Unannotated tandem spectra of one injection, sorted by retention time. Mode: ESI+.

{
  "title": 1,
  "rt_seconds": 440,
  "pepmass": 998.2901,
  "mz": [223.0615, 266.9956, 281.0537, 297.0824, 341.0171, 355.0614, 355.0719, 371.0867, 371.1014, 415.0448, 429.0858, 445.1217, 503.0870, 503.1117, 519.1431, 928.2125, 963.2626, 998.2884],
  "relInt": [0.02, 0.04, 0.03, 0.05, 0.05, 0.04, 0.12, 0.03, 0.13, 0.02, 0.14, 0.08, 0.03, 0.06, 0.05, 0.02, 0.11, 1.00]
}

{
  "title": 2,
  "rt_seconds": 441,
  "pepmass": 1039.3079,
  "mz": [59.0652, 784.5839, 979.4728, 1035.9187, 1039.3134],
  "relInt": [0.10, 0.07, 0.06, 0.04, 1.00]
}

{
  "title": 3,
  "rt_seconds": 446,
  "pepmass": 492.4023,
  "mz": [60.0834, 102.1288, 149.0209, 251.0452, 307.1100, 363.1733, 419.2284, 419.2596, 475.2978, 492.4028],
  "relInt": [0.02, 1.00, 0.04, 0.04, 0.05, 0.14, 0.05, 0.02, 0.15, 0.55]
}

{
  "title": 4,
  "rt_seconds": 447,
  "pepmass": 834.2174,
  "mz": [207.0340, 223.0621, 265.0199, 266.9979, 281.0506, 297.0838, 341.0150, 355.0714, 371.1017, 429.0876, 445.1211, 447.0878, 447.1073, 503.1108, 521.1108, 774.4425, 831.5278, 834.2198],
  "relInt": [0.01, 0.03, 0.01, 0.04, 0.06, 0.02, 0.06, 0.24, 0.29, 0.10, 0.11, 0.01, 0.01, 0.01, 0.01, 0.01, 0.01, 1.00]
}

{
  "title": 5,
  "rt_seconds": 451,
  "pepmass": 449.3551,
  "mz": [59.0627, 348.3363, 350.3436],
  "relInt": [1.00, 0.02, 0.03]
}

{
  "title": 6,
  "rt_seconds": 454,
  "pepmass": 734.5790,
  "mz": [356.9742, 384.9951, 580.5361, 593.5482, 609.2592, 639.2883, 639.3332, 669.3344, 699.3835, 734.5734],
  "relInt": [0.09, 0.02, 0.02, 1.00, 0.27, 0.05, 0.02, 0.10, 0.02, 0.91]
}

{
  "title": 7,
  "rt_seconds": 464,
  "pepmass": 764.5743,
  "mz": [102.1279, 184.0708, 253.2532, 579.5337, 663.4451, 663.4675, 762.1591, 764.5670],
  "relInt": [0.11, 0.01, 0.01, 0.31, 0.01, 0.01, 0.01, 1.00]
}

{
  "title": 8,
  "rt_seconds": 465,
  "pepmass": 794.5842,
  "mz": [86.0930, 128.9526, 131.1169, 132.1364, 609.5727],
  "relInt": [0.02, 0.04, 0.04, 1.00, 0.08]
}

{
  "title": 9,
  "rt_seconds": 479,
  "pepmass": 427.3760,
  "mz": [100.1104, 185.1165, 283.0833, 297.2383, 307.0245, 315.2686, 323.0315, 324.3163, 344.9976, 367.3283, 409.2689, 410.2448, 410.2666, 410.2852, 410.3109, 410.3595, 410.3910, 427.3820],
  "relInt": [0.19, 1.00, 0.08, 0.17, 0.17, 0.14, 0.11, 0.09, 0.18, 0.12, 0.13, 0.15, 0.10, 0.26, 0.06, 0.06, 0.16, 0.78]
}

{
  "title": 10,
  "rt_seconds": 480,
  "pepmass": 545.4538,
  "mz": [154.1207, 177.0940, 219.1004, 227.0001, 233.1518, 247.1590, 247.1724, 257.1503, 275.1613, 293.1774, 359.1688, 491.3908, 510.3308, 527.2014, 527.4317, 527.4901, 528.3365, 545.4544],
  "relInt": [0.03, 0.04, 0.04, 0.04, 0.28, 0.02, 0.04, 0.04, 0.05, 0.07, 0.12, 0.02, 0.07, 0.04, 0.02, 0.02, 0.02, 1.00]
}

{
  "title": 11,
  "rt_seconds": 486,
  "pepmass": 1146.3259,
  "mz": [221.0831, 266.9972, 281.0504, 295.1060, 341.0160, 355.0681, 371.1003, 415.0436, 429.0880, 445.1201, 503.1105, 519.1375, 577.1224, 593.1613, 889.2339, 1111.2886, 1146.3237],
  "relInt": [0.01, 0.01, 0.03, 0.01, 0.04, 0.13, 0.10, 0.01, 0.10, 0.08, 0.03, 0.02, 0.01, 0.01, 0.01, 0.11, 1.00]
}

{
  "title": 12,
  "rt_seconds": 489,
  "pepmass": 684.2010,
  "mz": [73.0480, 147.0647, 207.0311, 221.0836, 266.9980, 281.0499, 295.1027, 324.9868, 341.0168, 355.0690, 400.9836, 429.0874, 445.1170, 475.0010, 489.0570, 684.2007],
  "relInt": [0.01, 0.02, 0.03, 0.05, 0.03, 0.04, 0.01, 0.01, 0.23, 0.13, 0.02, 0.31, 0.01, 0.01, 0.01, 1.00]
}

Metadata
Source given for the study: Homo sapiens
Study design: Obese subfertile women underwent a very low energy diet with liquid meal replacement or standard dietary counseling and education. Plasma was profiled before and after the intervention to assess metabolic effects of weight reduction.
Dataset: Metabolomics Workbench ST000708 - GNPS - Metabolic effects of weight reduction of very low energy diet vs dietary counseling
